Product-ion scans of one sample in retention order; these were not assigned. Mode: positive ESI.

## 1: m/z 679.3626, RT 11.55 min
# m/z	intensidad
109.065	10
144.012	5
162.022	46
173.133	9
179.049	51
187.148	5
245.190	13
257.191	5
293.227	5
309.221	7
311.237	100
339.270	6
443.262	8
465.300	6

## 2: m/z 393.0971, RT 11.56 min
# m/z	intensidad
255.065	22
267.065	100
268.072	7
349.145	5

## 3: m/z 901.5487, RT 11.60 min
# m/z	intensidad
109.065	6
143.953	5
177.028	5
180.099	4
201.163	10
214.026	5
271.206	7
279.209	5
297.220	12
333.243	100
492.464	6
885.188	5

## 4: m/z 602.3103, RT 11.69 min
# m/z	intensidad
106.937	6
170.099	45
170.115	8
193.971	6
195.216	6
209.153	11
231.045	11
272.119	100
273.128	14
277.216	22
326.215	10
352.231	34
455.258	92

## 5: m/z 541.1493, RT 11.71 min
# m/z	intensidad
121.028	21
255.065	64
269.081	47
281.081	100
295.060	7
383.091	43
384.099	39
401.103	11
403.081	5
405.096	4
421.092	5
523.129	12

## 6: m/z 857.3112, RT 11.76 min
# m/z	intensidad
85.905	5
101.970	5
119.049	6
147.044	100
211.075	7
239.068	7
439.902	4

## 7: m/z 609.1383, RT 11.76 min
# m/z	intensidad
121.028	9
337.071	75
369.097	100
489.121	8
606.496	4

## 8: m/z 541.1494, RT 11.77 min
# m/z	intensidad
121.028	8
255.065	48
269.081	47
281.081	100
383.092	40
384.099	37
401.102	11
523.139	13

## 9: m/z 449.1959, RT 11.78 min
# m/z	intensidad
267.066	8
291.019	5
355.335	6
449.196	100

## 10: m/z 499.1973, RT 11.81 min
# m/z	intensidad
291.138	13
307.046	11
337.144	100
499.198	32

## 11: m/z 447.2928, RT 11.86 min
# m/z	intensidad
162.017	5
253.258	4
447.293	100

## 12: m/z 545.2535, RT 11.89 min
# m/z	intensidad
95.085	3
121.028	9
122.031	4
165.984	3
230.254	3
249.221	4
255.065	4
256.066	4
277.216	14
279.064	4
295.227	8
298.107	4
305.080	24
331.096	9
343.095	7
371.129	5
372.136	5
373.144	7
459.903	3
463.173	6
476.183	5
527.242	9
545.253	100

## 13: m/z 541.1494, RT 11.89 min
# m/z	intensidad
121.028	91
255.065	100
269.081	7
295.097	87
415.118	5
421.129	4
523.139	4

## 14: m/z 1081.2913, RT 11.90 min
# m/z	intensidad
121.028	80
255.065	100
269.081	9
295.096	70
398.114	6
415.117	25
421.129	15
523.139	17

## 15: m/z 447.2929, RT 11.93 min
# m/z	intensidad
270.809	2
285.075	2
356.659	2
447.292	100

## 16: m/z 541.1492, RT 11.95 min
# m/z	intensidad
121.028	98
155.010	8
255.065	100
269.081	10
281.081	5
295.096	86
415.117	7
421.130	5
523.138	4

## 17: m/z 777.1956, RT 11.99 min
# m/z	intensidad
255.037	7
255.065	100
269.081	80
383.091	71
384.099	56
421.681	4
523.138	70
734.435	4
748.782	8
762.801	9

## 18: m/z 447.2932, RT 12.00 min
# m/z	intensidad
118.081	2
185.957	2
213.909	2
285.078	4
285.112	17
329.917	3
447.292	100

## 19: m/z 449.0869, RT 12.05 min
# m/z	intensidad
255.065	74
267.065	100
431.076	21
449.087	19

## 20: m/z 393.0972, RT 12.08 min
# m/z	intensidad
155.011	9
178.215	6
217.819	5
255.065	20
267.065	100
268.073	6
279.066	7
295.097	8

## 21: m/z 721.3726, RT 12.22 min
# m/z	intensidad
84.010	5
162.022	26
179.048	29
293.224	6
306.991	5
311.237	100
465.496	6
527.098	5

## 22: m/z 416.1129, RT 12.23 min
# m/z	intensidad
121.028	100
268.097	5
281.068	6
296.092	18
372.099	6

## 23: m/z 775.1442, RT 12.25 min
# m/z	intensidad
371.091	5
385.108	4
654.115	16
655.123	100
746.791	12
757.135	15
760.808	7
775.149	10

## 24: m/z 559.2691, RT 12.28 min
# m/z	intensidad
120.059	2
173.190	3
197.858	3
231.972	3
247.821	3
293.080	7
306.087	5
319.096	27
345.113	6
347.095	3
357.113	3
359.128	3
371.274	3
374.150	3
385.146	4
386.152	6
387.159	7
464.182	8
477.189	5
541.257	5
559.268	100

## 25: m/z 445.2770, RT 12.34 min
# m/z	intensidad
95.241	4
138.914	4
144.829	4
155.453	4
173.500	18
173.519	13
239.493	4
445.277	100

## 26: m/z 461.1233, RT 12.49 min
# m/z	intensidad
80.934	5
110.032	6
121.028	100
205.051	8
299.054	6
372.249	5
402.230	10

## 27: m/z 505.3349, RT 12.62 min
# m/z	intensidad
86.936	5
91.054	7
305.776	6
344.013	6
505.335	100

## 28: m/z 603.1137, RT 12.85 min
# m/z	intensidad
153.018	100
204.847	5
301.034	13
302.041	8
306.138	5

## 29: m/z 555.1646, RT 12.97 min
# m/z	intensidad
121.028	44
269.081	100
295.097	83
415.118	6
435.144	4
537.155	4

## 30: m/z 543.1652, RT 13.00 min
# m/z	intensidad
234.912	4
267.065	94
269.081	100
287.151	5
312.683	5
385.107	30
403.117	17
403.895	5
407.113	11
409.051	5
525.153	10

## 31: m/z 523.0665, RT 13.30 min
# m/z	intensidad
122.982	5
145.815	6
187.013	6
214.169	6
255.066	7
269.081	32
345.041	6
374.042	13
383.092	30
384.098	23
398.115	14
523.066	100

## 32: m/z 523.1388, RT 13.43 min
# m/z	intensidad
255.065	21
269.081	73
383.091	47
384.099	5
398.115	100
523.137	30

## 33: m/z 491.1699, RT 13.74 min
# m/z	intensidad
168.986	2
307.059	12
317.079	2
383.697	2
473.160	15
491.170	100

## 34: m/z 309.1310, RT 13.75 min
# m/z	intensidad
87.827	3
98.708	3
101.269	3
116.548	3
123.044	3
173.498	5
173.516	14
176.391	3
179.106	33
309.131	100

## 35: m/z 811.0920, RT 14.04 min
# m/z	intensidad
114.115	5
206.205	5
340.004	6
350.817	5
397.063	100
440.988	5
441.052	28
542.640	5

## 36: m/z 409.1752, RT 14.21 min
# m/z	intensidad
83.715	6
106.738	5
132.342	6
165.214	6
173.502	46
173.520	17
228.432	6
268.743	6
409.175	100

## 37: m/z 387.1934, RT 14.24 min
# m/z	intensidad
83.049	9
101.059	5
175.015	100
227.047	7
231.078	16
275.068	22
331.131	42

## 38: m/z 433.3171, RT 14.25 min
# m/z	intensidad
164.021	6
302.187	8
376.259	100
416.772	8

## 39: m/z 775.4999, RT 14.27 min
# m/z	intensidad
398.241	47
399.244	99
400.247	100
400.718	10
401.249	39

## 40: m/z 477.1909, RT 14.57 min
# m/z	intensidad
90.115	1
91.934	1
117.992	1
174.186	1
203.072	1
253.042	2
306.088	5
307.096	7
320.103	3
331.097	1
347.129	1
431.185	11
433.162	2
449.195	8
459.180	14
477.191	100

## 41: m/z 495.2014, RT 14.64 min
# m/z	intensidad
247.747	6
268.229	5
309.075	23
435.183	11
495.202	100

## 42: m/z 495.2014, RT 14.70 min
# m/z	intensidad
89.988	4
308.068	7
309.076	19
357.712	4
435.182	10
489.332	5
495.201	100

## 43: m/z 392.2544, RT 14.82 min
# m/z	intensidad
95.085	12
98.984	14
109.100	5
155.010	39
163.863	6
234.038	5
302.187	7
349.145	18
376.259	100

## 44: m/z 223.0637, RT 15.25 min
# m/z	intensidad
85.235	13
85.307	14
101.337	13
118.172	14
173.514	100
189.236	12

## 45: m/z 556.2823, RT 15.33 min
# m/z	intensidad
119.085	48
175.015	5
215.046	27
275.067	11
293.094	4
315.100	12
333.125	20
393.146	100
433.178	31
511.224	14

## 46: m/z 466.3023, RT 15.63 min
# m/z	intensidad
88.114	5
121.086	5
236.125	12
253.130	8
291.194	100
375.252	22

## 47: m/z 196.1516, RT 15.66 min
# m/z	intensidad
81.000	20
81.069	14
91.057	100
93.036	10
95.016	12
96.995	7
107.052	11
117.073	4

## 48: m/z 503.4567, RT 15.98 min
# m/z	intensidad
123.116	29
123.125	6
299.063	5
364.321	18
430.368	100
503.458	17

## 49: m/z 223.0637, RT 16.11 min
# m/z	intensidad
91.056	20
102.846	17
113.083	20
173.507	100
209.012	24

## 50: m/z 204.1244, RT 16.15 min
# m/z	intensidad
90.947	19
99.852	5
113.963	62
121.028	22
121.038	6
131.974	27
149.023	100
178.001	6

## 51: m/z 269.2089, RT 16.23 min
# m/z	intensidad
123.965	12
226.062	72
230.122	13
241.048	19
254.057	100

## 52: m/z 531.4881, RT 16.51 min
# m/z	intensidad
123.116	30
392.352	28
458.399	100
531.488	30

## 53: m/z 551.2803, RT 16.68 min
# m/z	intensidad
104.993	5
160.981	19
295.028	5
301.211	28
317.025	4
491.261	12
533.272	21
551.280	100

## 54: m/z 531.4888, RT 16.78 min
# m/z	intensidad
123.116	33
392.352	29
458.399	100
531.489	30

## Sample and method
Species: Sorghum bicolor
Instrument: Orbitrap Fusion
Method: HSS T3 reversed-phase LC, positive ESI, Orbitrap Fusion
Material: root
Strain: accession PI56
Project: Sorghum Root Metabolomics
Accession: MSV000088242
